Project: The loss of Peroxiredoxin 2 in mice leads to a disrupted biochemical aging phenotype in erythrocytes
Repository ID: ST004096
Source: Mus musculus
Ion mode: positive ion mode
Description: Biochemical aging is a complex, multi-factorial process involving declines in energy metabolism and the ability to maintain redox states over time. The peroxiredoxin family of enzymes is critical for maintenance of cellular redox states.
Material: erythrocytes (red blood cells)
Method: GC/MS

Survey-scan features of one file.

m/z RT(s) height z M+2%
77.3 565 8.0e4 - -
148.1 567 1.0e5 - -
206.3 567 6.6e4 - -
146.6 567 1.5e5 - -
260.3 568 3.0e5 - -
217.1 568 2.3e5 - -
72.3 568 1.2e5 - -
261.2 568 1.1e5 - -
55.0 568 8.8e4 - -
218.0 568 7.9e4 - -
128.2 568 1.2e5 - -
100.2 568 7.9e4 - -
206.3 569 8.2e4 - -
281.2 569 1.3e5 - -
225.3 569 1.3e5 1 -
133.2 569 8.1e4 - -
211.2 570 3.2e5 - -
283.2 570 3.1e5 - -
225.0 570 2.7e5 - -
298.2 570 1.6e5 - -
208.1 570 1.4e5 - -
243.1 570 1.3e5 - -
280.8 570 1.2e5 - -
74.1 570 1.2e5 - -
315.2 570 1.1e5 1 -
227.3 570 9.1e4 - -
212.1 570 8.5e4 - -
72.3 570 2.3e5 - -
132.8 570 1.1e5 - -
195.1 570 9.1e4 - -
101.1 570 8.9e4 - -
191.1 570 8.5e4 - -
115.1 570 7.6e4 - -
135.1 570 6.6e4 - -
59.1 570 1.2e5 - -
103.1 570 8.2e4 - -
149.2 570 7.5e4 - -
69.1 572 8.8e4 - -
96.1 572 7.6e4 - -
130.3 573 7.3e4 - -
155.1 574 2.8e5 - -
226.3 574 2.6e5 - -
146.2 574 2.6e5 - -
131.0 574 1.6e5 - -
77.0 574 1.4e5 - -
113.0 574 1.1e5 - -
329.3 574 9.6e4 1 26
345.2 574 9.3e4 - -
145.4 574 9.2e4 - -
129.1 574 8.9e4 - -
222.1 574 8.1e4 - -
99.9 574 7.2e4 - -
200.1 574 6.5e4 - -
72.0 574 2.9e5 - -
126.2 574 2.7e5 - -
133.0 574 2.1e5 - -
127.4 574 2.0e5 - -
188.1 574 1.8e5 1 -
211.2 574 1.8e5 - -
59.1 574 1.6e5 - -
125.6 574 1.4e5 - -
139.0 574 1.4e5 - -
202.3 574 1.4e5 - -
218.2 574 1.2e5 - -
214.2 574 1.1e5 - -
157.1 574 1.0e5 - -
201.2 574 9.4e4 - -
230.2 574 8.8e4 - -
221.1 574 8.6e4 - -
301.2 574 8.0e4 1 -
187.3 574 8.0e4 - -
344.3 574 7.6e4 - -
114.0 574 7.1e4 - -
212.2 574 6.9e4 - -
115.0 574 6.7e4 - -
172.1 574 6.5e4 - -
209.1 574 1.0e5 - -
155.5 574 9.5e4 - -
315.1 574 7.8e4 - -
146.6 576 2.2e5 - -
299.3 576 6.5e4 - -
280.9 578 9.3e4 - -
217.3 578 6.6e4 - -
96.1 578 7.3e4 - -
133.1 579 7.9e4 - -
146.1 579 1.5e5 - -
208.1 579 1.3e5 - -
154.1 579 8.4e4 - -
221.2 579 6.5e4 - -
145.8 582 7.5e4 - -
96.9 583 9.9e4 - -
269.7 583 3.5e5 - -
83.1 583 3.2e5 - -
286.4 583 1.9e5 1 -
144.1 583 1.7e5 - -
127.9 583 1.6e5 - -
268.0 583 1.2e5 - -
99.0 583 1.1e5 - -
142.2 583 8.0e4 - -
241.2 583 7.7e4 - -
